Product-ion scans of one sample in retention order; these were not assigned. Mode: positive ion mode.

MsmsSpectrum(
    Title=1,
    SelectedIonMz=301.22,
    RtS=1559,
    mz=np.array([145.1180, 159.2043, 163.0360, 173.0178, 175.2073, 189.0819, 199.0037, 215.1880, 216.1895, 218.9932, 227.0985, 229.1549, 230.2888, 231.2151, 232.9052, 241.0891, 242.1468, 243.1610, 245.1002, 255.0184, 255.7269, 256.2431, 257.1885, 257.9691, 259.0082, 265.1898, 269.1336, 270.2395, 271.0306, 272.3239, 273.1121, 274.1185, 282.1754, 283.1086, 284.1570, 286.1750]),
    height=np.array([9, 6, 5, 7, 4, 4, 4, 7, 5, 22, 5, 4, 4, 6, 6, 9, 9, 5, 4, 28, 6, 13, 16, 11, 15, 12, 6, 18, 5, 7, 19, 5, 5, 100, 28, 10])
)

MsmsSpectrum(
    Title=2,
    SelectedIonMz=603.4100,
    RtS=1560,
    mz=np.array([297.0483, 298.1620, 322.8212, 357.0704, 364.9239, 375.1445, 379.3477, 398.4352, 428.1304, 459.4018, 463.3392, 475.2953, 476.7615, 489.5558, 501.0420, 513.3900, 514.9711, 519.0814, 531.3582, 539.4702, 543.2284, 544.0851, 544.6765, 545.3992, 557.1373, 558.4415, 559.2938, 560.4326, 567.2277, 568.2087, 572.2093, 575.3423, 576.3790, 584.6101, 585.2861, 586.2551]),
    height=np.array([13, 9, 16, 12, 13, 100, 9, 9, 11, 10, 19, 38, 9, 35, 19, 9, 13, 11, 22, 11, 31, 32, 23, 12, 14, 27, 38, 13, 30, 28, 17, 11, 11, 51, 50, 17])
)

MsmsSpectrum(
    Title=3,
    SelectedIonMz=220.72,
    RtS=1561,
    mz=np.array([96.9335, 106.9337, 120.1579, 121.0706, 122.1348, 123.9763, 133.0666, 134.9071, 136.1814, 139.0725, 142.9642, 148.1366, 149.0417, 150.0875, 150.9632, 159.0870, 161.0099, 162.1964, 162.9897, 164.0449, 165.1507, 174.1761, 175.0678, 176.1331, 177.0502, 178.0263, 179.0990, 180.0559, 189.8744, 191.1063, 192.1680, 193.0796, 202.0513, 203.0237, 204.0354, 205.0900]),
    height=np.array([4, 4, 4, 3, 5, 2, 2, 10, 4, 5, 3, 4, 17, 7, 6, 2, 17, 19, 14, 18, 7, 9, 21, 20, 26, 43, 18, 3, 4, 7, 19, 14, 81, 100, 54, 9])
)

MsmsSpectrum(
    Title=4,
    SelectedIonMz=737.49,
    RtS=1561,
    mz=np.array([269.1559, 311.2430, 353.3201, 361.1641, 371.2353, 384.2289, 424.0112, 433.4799, 434.0570, 456.2719, 459.3353, 467.2460, 473.3117, 480.1084, 488.3824, 534.1462, 542.9958, 548.2499, 549.2624, 563.5927, 575.2972, 586.7864, 597.6476, 617.6973, 618.9135, 625.5596, 629.7886, 644.7897, 655.4252, 675.2875, 677.4367, 679.4233, 681.1796, 691.0526, 693.1921, 719.1578]),
    height=np.array([18, 21, 13, 18, 19, 20, 15, 21, 21, 23, 21, 24, 20, 13, 27, 22, 26, 21, 45, 22, 27, 16, 13, 41, 24, 47, 15, 29, 52, 16, 35, 63, 16, 24, 100, 84])
)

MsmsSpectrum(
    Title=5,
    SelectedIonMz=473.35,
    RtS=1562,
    mz=np.array([219.1232, 244.2370, 252.8854, 289.3096, 297.9346, 324.2123, 330.1031, 344.3137, 348.3111, 357.4034, 359.2635, 373.1851, 384.1249, 385.6939, 394.4358, 402.3622, 404.8286, 410.8625, 412.3857, 413.2484, 415.2762, 427.1643, 428.2799, 429.3551, 430.4366, 431.2698, 432.2061, 436.5219, 437.2166, 438.5360, 441.2780, 453.7409, 454.3300, 455.1257, 456.0403, 458.1342]),
    height=np.array([2, 3, 2, 2, 2, 2, 3, 4, 2, 2, 2, 2, 2, 3, 2, 2, 5, 3, 2, 78, 3, 9, 6, 11, 13, 100, 4, 2, 2, 3, 3, 6, 4, 29, 14, 5])
)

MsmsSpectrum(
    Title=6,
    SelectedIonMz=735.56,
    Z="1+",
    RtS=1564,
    mz=np.array([361.2391, 385.0898, 394.1829, 423.0954, 427.3409, 439.2585, 451.1616, 481.3417, 483.0616, 497.1541, 505.1278, 531.1677, 554.1750, 571.1552, 572.3478, 573.3019, 575.3172, 580.0518, 607.3729, 607.9399, 623.1075, 633.8313, 659.2009, 667.1938, 676.1122, 677.2250, 685.2603, 689.4064, 692.1123, 698.8972, 707.2690, 716.6286, 717.3183, 718.3137, 721.1058, 735.5584]),
    height=np.array([5, 7, 6, 7, 4, 6, 5, 4, 4, 5, 5, 8, 5, 7, 5, 11, 5, 11, 8, 10, 5, 14, 4, 10, 12, 18, 5, 9, 4, 6, 6, 14, 15, 6, 9, 100])
)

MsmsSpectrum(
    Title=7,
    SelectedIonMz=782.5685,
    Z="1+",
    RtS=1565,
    mz=np.array([271.0050, 354.9610, 417.4159, 438.2897, 453.3157, 458.3223, 463.4606, 478.5018, 479.0780, 511.1505, 517.2785, 525.0694, 555.0556, 557.2106, 564.2346, 571.3596, 580.0725, 595.4026, 608.2274, 609.5058, 631.3900, 637.1475, 641.4212, 650.8215, 655.3454, 670.1121, 684.8418, 695.4032, 719.3870, 725.1776, 739.2901, 741.2080, 746.9058, 747.4747, 756.2775, 765.6470]),
    height=np.array([18, 31, 19, 33, 29, 35, 30, 34, 20, 38, 18, 17, 25, 36, 16, 16, 26, 23, 27, 18, 24, 30, 51, 16, 66, 51, 17, 22, 26, 100, 59, 16, 20, 45, 26, 75])
)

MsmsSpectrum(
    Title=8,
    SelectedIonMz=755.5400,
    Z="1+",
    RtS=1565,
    mz=np.array([363.3513, 392.9912, 407.2238, 423.0949, 438.9462, 441.1811, 479.5106, 507.1539, 533.5766, 541.8300, 570.5866, 571.4165, 572.3563, 594.8140, 596.2571, 599.0330, 605.4670, 612.2554, 627.0640, 652.7378, 653.3624, 658.3197, 669.5575, 673.0306, 692.9896, 694.6427, 695.4067, 696.3542, 708.4811, 709.0990, 709.6000, 711.3914, 717.5283, 720.2389, 737.1936, 738.5983]),
    height=np.array([2, 2, 2, 2, 3, 2, 2, 2, 2, 2, 2, 3, 21, 3, 2, 2, 2, 2, 3, 2, 3, 2, 3, 2, 2, 2, 37, 100, 2, 3, 3, 2, 3, 4, 8, 4])
)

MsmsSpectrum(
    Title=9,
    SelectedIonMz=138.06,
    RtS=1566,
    mz=np.array([56.0000, 79.0742, 92.8795, 94.9724, 95.9226, 96.9542, 109.9611, 111.0375, 119.8661, 121.0077]),
    height=np.array([1, 5, 3, 5, 100, 58, 12, 13, 32, 14])
)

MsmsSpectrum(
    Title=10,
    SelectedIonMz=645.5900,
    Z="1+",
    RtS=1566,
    mz=np.array([278.2544, 293.0618, 343.9828, 345.2164, 354.8930, 366.0337, 374.9658, 381.0837, 395.0547, 402.0577, 403.0715, 404.9011, 415.1057, 437.3323, 482.2425, 485.0524, 494.2634, 499.2260, 500.2599, 504.5110, 509.3500, 530.2219, 536.0194, 550.7698, 563.2645, 565.1469, 566.0726, 595.7393, 599.4922, 601.1364, 607.1462, 609.4073, 618.3514, 626.8876, 627.7830, 628.4486]),
    height=np.array([14, 11, 14, 24, 15, 11, 12, 15, 16, 13, 17, 13, 17, 35, 15, 17, 15, 17, 17, 11, 13, 36, 15, 18, 12, 67, 22, 11, 24, 76, 14, 12, 14, 100, 19, 27])
)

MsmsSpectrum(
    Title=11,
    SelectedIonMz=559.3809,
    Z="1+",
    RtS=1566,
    mz=np.array([244.2703, 278.1528, 331.1407, 356.2574, 358.0424, 373.1199, 384.1559, 391.3924, 398.0853, 401.2942, 411.0772, 416.4356, 419.0284, 433.3230, 438.4894, 441.3361, 456.3872, 476.0884, 481.2204, 483.9154, 492.0710, 496.2518, 497.0677, 499.2823, 501.7440, 502.3922, 514.0500, 514.9277, 516.7469, 517.3220, 524.2222, 525.2015, 532.2023, 533.2000, 542.1237, 543.2133]),
    height=np.array([13, 10, 100, 22, 13, 12, 11, 10, 13, 13, 27, 10, 18, 19, 10, 8, 11, 9, 10, 9, 11, 9, 8, 14, 15, 12, 33, 10, 14, 47, 11, 9, 9, 10, 94, 81])
)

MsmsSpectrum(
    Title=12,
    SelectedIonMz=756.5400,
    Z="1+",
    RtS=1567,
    mz=np.array([304.0869, 338.0829, 345.1792, 346.3935, 359.1529, 362.3807, 367.2860, 391.1423, 410.2104, 463.3083, 464.1494, 468.4047, 569.1864, 570.0760, 573.3979, 595.3882, 603.2943, 625.3144, 628.2531, 629.1221, 636.3950, 645.0186, 653.6404, 676.2521, 677.5159, 685.1127, 687.0963, 697.3535, 698.0806, 703.5689, 710.0099, 719.1175, 721.2300, 738.5170, 739.1996, 747.1600]),
    height=np.array([6, 4, 4, 4, 4, 9, 4, 8, 7, 6, 4, 4, 12, 5, 4, 6, 7, 4, 4, 12, 4, 6, 5, 4, 5, 4, 4, 100, 3, 4, 6, 10, 9, 26, 9, 9])
)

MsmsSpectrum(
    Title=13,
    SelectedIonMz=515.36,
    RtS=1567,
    mz=np.array([260.8463, 263.2119, 287.1450, 288.3130, 299.2492, 305.1824, 326.1702, 349.2976, 359.3772, 379.1671, 382.2177, 387.1986, 395.3317, 397.6890, 405.3469, 434.9106, 443.3598, 446.8721, 447.4113, 453.5017, 454.4452, 455.2904, 456.2626, 458.9490, 469.3862, 470.1832, 471.2340, 472.1715, 473.1116, 479.1616, 480.2045, 483.0606, 487.0127, 497.2383, 498.2260, 501.1894]),
    height=np.array([11, 15, 74, 27, 12, 22, 15, 11, 12, 13, 14, 17, 15, 13, 14, 20, 19, 22, 14, 22, 11, 39, 12, 10, 35, 14, 54, 37, 23, 34, 18, 24, 13, 100, 61, 15])
)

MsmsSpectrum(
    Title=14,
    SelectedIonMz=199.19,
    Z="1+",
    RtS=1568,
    mz=np.array([67.9039, 69.9122, 71.9672, 79.9174, 82.8976, 83.9545, 92.9682, 93.9982, 95.9363, 96.9622, 97.9873, 100.1242, 105.9939, 109.0805, 110.9635, 122.0392, 124.0630, 126.1342, 129.0042, 139.0949, 140.0394, 143.0253, 152.9803, 154.0395, 156.9517, 163.1864, 164.0104, 170.0688, 171.0254, 177.8343, 179.0175, 180.1992, 181.0702, 181.9793, 184.2098, 190.1497]),
    height=np.array([4, 5, 8, 3, 13, 15, 4, 7, 9, 11, 21, 4, 5, 5, 13, 4, 7, 5, 5, 5, 11, 11, 36, 12, 14, 16, 6, 4, 19, 7, 3, 5, 100, 12, 6, 4])
)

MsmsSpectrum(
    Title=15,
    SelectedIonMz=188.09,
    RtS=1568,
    mz=np.array([57.0364, 60.0578, 83.9013, 99.0442, 104.9840, 110.1085, 110.9270, 114.1124, 114.9145, 119.9870, 126.0103, 127.9763, 132.1544, 141.9386, 143.0561, 144.1631, 144.9498, 145.8950, 148.0382, 151.9646, 156.0001, 159.8425, 160.9978, 170.0122, 170.9144, 173.2021]),
    height=np.array([2, 5, 4, 2, 6, 4, 7, 2, 4, 3, 32, 13, 5, 8, 7, 5, 10, 28, 3, 9, 17, 39, 9, 100, 8, 30])
)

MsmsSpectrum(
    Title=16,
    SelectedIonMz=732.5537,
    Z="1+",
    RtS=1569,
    mz=np.array([316.8540, 341.3688, 398.0714, 414.9161, 415.9753, 420.3902, 432.9940, 444.1146, 447.2090, 468.4254, 476.4254, 478.0719, 496.4444, 504.5016, 529.4521, 530.4988, 532.1116, 544.0192, 549.3854, 550.9951, 584.0550, 638.1222, 649.3661, 657.7811, 658.5335, 671.8484, 675.8884, 684.0343, 686.0988, 688.4752, 689.2805, 696.5374, 697.3086, 714.1310, 714.6827, 715.2186]),
    height=np.array([31, 13, 24, 14, 25, 15, 39, 17, 25, 36, 100, 30, 47, 23, 15, 13, 12, 14, 34, 12, 42, 26, 13, 19, 19, 19, 17, 33, 20, 20, 12, 40, 25, 29, 36, 18])
)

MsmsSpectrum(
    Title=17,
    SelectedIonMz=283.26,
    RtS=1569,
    mz=np.array([108.9700, 114.9568, 120.8950, 125.1460, 149.1211, 157.0657, 167.1306, 171.1478, 185.1928, 186.2308, 192.0142, 193.1963, 195.0668, 199.2408, 210.1546, 212.0785, 219.2017, 223.1362, 224.0134, 225.2211, 227.1361, 237.1735, 238.0984, 239.2270, 240.1380, 241.1526, 242.0287, 247.2197, 251.2169, 255.1302, 256.2845, 265.1016, 266.0565, 267.1667, 268.1566, 269.0399]),
    height=np.array([4, 4, 5, 5, 7, 8, 3, 4, 10, 5, 3, 4, 6, 3, 7, 4, 31, 9, 11, 11, 6, 67, 13, 9, 6, 15, 8, 16, 15, 21, 10, 100, 31, 6, 9, 9])
)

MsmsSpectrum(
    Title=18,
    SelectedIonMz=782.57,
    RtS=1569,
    mz=np.array([260.0290, 309.1994, 331.1980, 396.2198, 411.2886, 435.4482, 444.2732, 460.9854, 464.0968, 469.2638, 478.1984, 488.4157, 489.4449, 498.1487, 504.3464, 506.1628, 512.1102, 516.2343, 526.0736, 529.3677, 531.2565, 536.8951, 549.2634, 564.2117, 619.9741, 621.2585, 622.0603, 632.1650, 646.6580, 666.4883, 709.3040, 714.8477, 736.3330, 738.3690, 764.6700, 771.8376]),
    height=np.array([20, 37, 31, 16, 94, 52, 77, 56, 35, 48, 17, 46, 18, 57, 24, 17, 17, 21, 49, 29, 60, 30, 37, 22, 76, 21, 70, 24, 35, 37, 32, 40, 18, 19, 100, 22])
)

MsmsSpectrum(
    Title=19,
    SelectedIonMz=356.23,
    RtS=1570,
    mz=np.array([151.1547, 176.1488, 225.0421, 230.8599, 239.1785, 240.1118, 253.1349, 254.0499, 256.2159, 257.1938, 258.1385, 269.2213, 271.2126, 272.1571, 281.1615, 282.2895, 286.1642, 294.1195, 295.1386, 296.1381, 297.1562, 299.0957, 300.0684, 310.2581, 311.3365, 312.1490, 313.1785, 314.2234, 315.1954, 320.1287, 328.2976, 332.1636, 333.1375, 337.3434, 338.1916, 339.1674]),
    height=np.array([3, 3, 4, 3, 3, 9, 7, 3, 3, 3, 4, 5, 5, 12, 17, 38, 4, 6, 6, 23, 12, 28, 25, 8, 5, 12, 18, 100, 43, 6, 9, 38, 11, 10, 53, 15])
)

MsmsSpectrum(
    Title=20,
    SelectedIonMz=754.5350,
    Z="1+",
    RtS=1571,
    mz=np.array([349.2263, 400.0307, 439.4881, 498.6511, 549.2056, 551.1870, 564.3601, 571.4217, 576.0775, 695.3205, 699.4059, 711.2416, 718.5527, 726.8212, 735.6390, 736.4145]),
    height=np.array([1, 1, 2, 1, 2, 2, 2, 17, 1, 100, 1, 2, 1, 1, 1, 2])
)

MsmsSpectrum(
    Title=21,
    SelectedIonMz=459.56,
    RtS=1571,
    mz=np.array([254.2138, 285.0570, 286.8857, 289.1208, 291.1684, 294.3388, 331.1354, 332.2049, 332.8650, 335.1832, 339.0763, 345.0049, 349.1249, 355.3072, 356.0369, 374.0107, 378.2677, 388.1178, 391.1294, 395.2798, 397.1606, 404.0983, 413.0547, 414.0011, 415.2513, 416.0992, 417.2115, 420.9622, 423.2161, 424.1730, 430.6613, 431.3988, 441.1917, 442.3152, 443.1909, 444.2202]),
    height=np.array([5, 4, 4, 11, 9, 5, 15, 5, 8, 6, 5, 5, 6, 6, 9, 5, 11, 7, 16, 5, 7, 5, 26, 20, 23, 13, 6, 4, 8, 7, 7, 8, 100, 44, 12, 10])
)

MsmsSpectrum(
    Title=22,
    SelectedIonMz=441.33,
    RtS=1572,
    mz=np.array([208.0533, 253.9090, 282.1816, 290.8079, 295.2493, 325.0965, 328.1661, 331.1629, 340.9486, 346.2659, 350.1762, 353.2425, 358.1072, 358.9439, 360.9948, 367.0762, 367.6722, 373.0699, 378.1140, 379.2301, 381.0680, 382.0080, 383.1319, 394.9867, 396.3286, 397.2233, 398.3746, 398.9264, 405.2908, 406.2018, 408.9753, 413.0575, 421.0089, 423.2056, 424.2161, 425.0985]),
    height=np.array([6, 6, 7, 6, 8, 17, 9, 8, 5, 7, 8, 6, 8, 7, 6, 5, 10, 7, 5, 20, 22, 6, 9, 15, 11, 40, 24, 9, 21, 6, 15, 14, 8, 100, 34, 6])
)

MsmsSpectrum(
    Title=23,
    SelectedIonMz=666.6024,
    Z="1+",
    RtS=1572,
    mz=np.array([288.9091, 299.7894, 342.1643, 346.1677, 347.0868, 351.3153, 414.2839, 422.9714, 427.1560, 480.1751, 505.3363, 534.4874, 535.3942, 546.0618, 546.6907, 552.4210, 563.6990, 579.2862, 585.3438, 587.9854, 590.3838, 597.1890, 598.5296, 605.2743, 606.0475, 607.2595, 620.2021, 622.3384, 625.6488, 629.1797, 630.1675, 631.1626, 647.8030, 648.4699, 649.2127, 649.8026]),
    height=np.array([12, 22, 26, 18, 18, 12, 14, 11, 27, 33, 31, 28, 16, 22, 22, 24, 23, 18, 12, 13, 12, 14, 18, 41, 15, 30, 20, 15, 54, 13, 14, 17, 47, 38, 100, 14])
)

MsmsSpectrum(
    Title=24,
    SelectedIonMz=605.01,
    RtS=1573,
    mz=np.array([264.7867, 267.8911, 285.1475, 286.1050, 296.3118, 315.1375, 367.2454, 379.3257, 401.0846, 415.9578, 429.3205, 431.2451, 435.0801, 441.9490, 461.2813, 477.2438, 489.4627, 492.3055, 501.2209, 531.3804, 537.2115, 541.0798, 543.4758, 544.2881, 545.4173, 559.0376, 560.2234, 561.0425, 561.5673, 567.2625, 568.3538, 569.1332, 569.7964, 586.2736, 587.1783, 588.0593]),
    height=np.array([8, 9, 9, 18, 10, 13, 8, 10, 13, 11, 10, 13, 10, 8, 9, 8, 9, 8, 9, 16, 12, 10, 19, 13, 31, 17, 32, 17, 24, 11, 13, 13, 10, 100, 84, 20])
)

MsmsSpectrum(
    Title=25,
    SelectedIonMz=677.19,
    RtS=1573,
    mz=np.array([233.1146, 309.0515, 335.3418, 343.1489, 364.4276, 373.1718, 388.7283, 394.3381, 401.4916, 418.4455, 431.4834, 433.3008, 441.1375, 493.4904, 495.4772, 503.5763, 519.3249, 530.4825, 548.4924, 558.4485, 565.4741, 566.1782, 594.3361, 595.2672, 612.5040, 626.7475, 632.3286, 633.5845, 635.7151, 644.6313, 649.2944, 658.3334, 659.2912, 660.4293, 668.5087, 677.1857]),
    height=np.array([10, 10, 10, 16, 21, 10, 10, 13, 14, 13, 23, 21, 10, 12, 8, 9, 23, 13, 14, 16, 9, 11, 9, 25, 8, 8, 23, 24, 11, 58, 8, 41, 100, 11, 13, 22])
)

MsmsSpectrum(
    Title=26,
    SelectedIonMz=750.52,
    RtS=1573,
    mz=np.array([298.1003, 313.1771, 318.0909, 347.3204, 384.2561, 423.4417, 444.2124, 446.1360, 454.3720, 463.1844, 485.3811, 519.5066, 539.4417, 547.2352, 577.3338, 604.0791, 624.6174, 634.3973, 650.9136, 662.3135, 663.2532, 670.8132, 682.2979, 686.2853, 690.3203, 691.7875, 696.9960, 700.4943, 706.3666, 707.4226, 709.3634, 715.1726, 723.3373, 732.2325, 733.4131, 735.5583]),
    height=np.array([10, 15, 9, 11, 7, 7, 20, 11, 6, 16, 13, 22, 6, 8, 8, 7, 13, 12, 9, 26, 6, 26, 6, 9, 15, 8, 14, 9, 10, 32, 16, 13, 7, 100, 18, 16])
)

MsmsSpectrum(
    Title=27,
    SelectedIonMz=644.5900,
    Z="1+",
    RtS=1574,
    mz=np.array([235.0757, 256.1517, 310.9407, 343.3359, 352.1491, 353.3018, 388.1813, 392.8477, 403.0725, 409.8850, 413.1975, 445.4809, 498.3832, 517.3615, 519.0898, 520.9996, 535.0672, 541.1706, 546.2878, 562.8605, 565.2485, 577.2025, 581.1397, 581.6483, 586.3840, 587.3038, 597.7650, 598.4158, 600.4247, 601.1803, 608.4666, 612.2240, 617.2194, 623.5029, 626.4124, 627.1136]),
    height=np.array([32, 22, 10, 10, 11, 20, 10, 13, 11, 9, 14, 10, 17, 40, 9, 10, 10, 38, 23, 29, 10, 26, 12, 12, 20, 16, 22, 17, 26, 44, 18, 25, 19, 16, 55, 100])
)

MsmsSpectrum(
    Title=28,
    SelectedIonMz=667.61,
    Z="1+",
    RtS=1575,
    mz=np.array([313.2175, 326.9730, 329.0412, 349.1795, 357.0399, 364.9706, 374.2853, 380.7378, 382.0365, 383.3135, 384.4112, 395.2331, 397.4500, 437.0792, 449.0722, 506.0953, 513.1387, 531.0453, 536.3665, 539.0856, 550.4727, 553.3289, 575.8873, 599.7565, 603.1633, 607.3087, 609.3342, 617.1710, 621.0264, 623.4103, 624.2034, 627.9624, 630.9162, 649.1887, 650.2471, 665.8135]),
    height=np.array([7, 9, 15, 11, 13, 6, 11, 13, 6, 8, 22, 8, 12, 6, 8, 11, 8, 18, 7, 10, 6, 13, 8, 21, 7, 17, 9, 10, 8, 54, 20, 11, 9, 100, 40, 9])
)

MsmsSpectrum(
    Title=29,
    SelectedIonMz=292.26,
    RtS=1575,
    mz=np.array([159.1903, 160.9935, 163.1112, 178.1543, 189.9617, 192.1965, 194.0325, 196.0807, 202.1608, 204.1857, 207.0305, 217.0816, 218.1763, 219.1205, 230.1737, 231.0237, 232.0594, 233.2290, 245.1387, 246.0993, 247.0758, 248.0720, 249.0865, 250.1781, 262.1903, 263.1408, 264.0837, 265.1494, 274.0655, 275.1127, 277.1942]),
    height=np.array([2, 1, 1, 3, 1, 1, 2, 2, 1, 2, 1, 1, 3, 100, 2, 2, 3, 3, 1, 7, 3, 1, 3, 2, 1, 2, 4, 5, 34, 18, 1])
)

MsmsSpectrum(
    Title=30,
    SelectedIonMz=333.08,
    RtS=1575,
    mz=np.array([186.9457, 189.0233, 193.2081, 207.2484, 217.1262, 218.2261, 226.2704, 232.0982, 246.2257, 251.1725, 253.2132, 259.1204, 260.3011, 261.0128, 269.0084, 271.2527, 272.1114, 273.2257, 274.3156, 275.2265, 276.0884, 277.2039, 286.2899, 287.1114, 288.2315, 288.9962, 291.1719, 294.9675, 297.1843, 301.1082, 304.0027, 305.2675, 306.1269, 314.0701, 315.0773, 316.2381]),
    height=np.array([4, 3, 4, 3, 3, 3, 3, 3, 3, 6, 4, 10, 3, 4, 3, 7, 3, 13, 3, 4, 3, 7, 8, 19, 14, 13, 3, 3, 11, 7, 3, 12, 3, 26, 100, 7])
)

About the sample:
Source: Spheciospongia vesparium
Acquired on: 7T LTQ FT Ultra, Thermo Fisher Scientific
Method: reverse phase LC, positive ESI, FT-ICR
Treatment: exhalent seawater
Material: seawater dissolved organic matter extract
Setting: near-shore hard bottom reef
Study: MetaboLights MTBLS281 - GNPS Sponge exhalent seawater contains a unique chemical profile of dissolved organic matter
